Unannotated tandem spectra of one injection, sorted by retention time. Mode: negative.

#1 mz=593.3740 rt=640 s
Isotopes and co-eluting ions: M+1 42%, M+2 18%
116.929 (25), 161.101 (100), 370.087 (11), 533.316 (12), 533.352 (86), 534.352 (60)

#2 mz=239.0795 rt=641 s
152.968 (14), 204.057 (14), 221.068 (100)

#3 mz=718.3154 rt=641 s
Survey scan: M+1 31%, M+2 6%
312.292 (100), 313.294 (20)

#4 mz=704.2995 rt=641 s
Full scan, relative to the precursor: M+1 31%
126.905 (18), 312.291 (35), 313.295 (10), 578.273 (5), 641.577 (19), 642.577 (100), 643.579 (61), 644.581 (18), 644.599 (7), 645.572 (10)

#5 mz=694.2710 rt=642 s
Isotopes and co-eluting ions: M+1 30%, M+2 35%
126.905 (100)

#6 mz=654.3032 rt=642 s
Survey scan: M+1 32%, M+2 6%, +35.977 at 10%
112.986 (100), 113.991 (3), 312.293 (2)

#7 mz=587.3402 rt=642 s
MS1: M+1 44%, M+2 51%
112.987 (60), 255.232 (36), 533.352 (100), 534.357 (19)

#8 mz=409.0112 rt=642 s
389.255 (84), 390.256 (100), 407.268 (56)

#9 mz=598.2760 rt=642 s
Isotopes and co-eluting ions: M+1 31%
126.905 (8), 533.352 (100), 534.356 (46), 535.346 (13)

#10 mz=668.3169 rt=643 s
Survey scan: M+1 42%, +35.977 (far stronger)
116.930 (100), 126.906 (37)

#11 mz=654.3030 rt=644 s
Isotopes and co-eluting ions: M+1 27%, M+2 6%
112.985 (100), 118.993 (14), 162.982 (23), 280.979 (3), 289.917 (2), 312.292 (8), 313.298 (4)

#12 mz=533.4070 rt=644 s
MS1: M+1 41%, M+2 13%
219.089 (3), 473.386 (100), 474.388 (37), 475.390 (6)

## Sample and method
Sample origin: Asparagopsis taxiformis
Mass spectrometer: Bruker timsTOF
Study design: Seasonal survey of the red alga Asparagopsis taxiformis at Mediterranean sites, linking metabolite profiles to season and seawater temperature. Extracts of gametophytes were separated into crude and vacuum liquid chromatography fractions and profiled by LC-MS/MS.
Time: Summer
Extract: crude extract
Sampling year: 2022
Material: gametophyte thalli
Dataset: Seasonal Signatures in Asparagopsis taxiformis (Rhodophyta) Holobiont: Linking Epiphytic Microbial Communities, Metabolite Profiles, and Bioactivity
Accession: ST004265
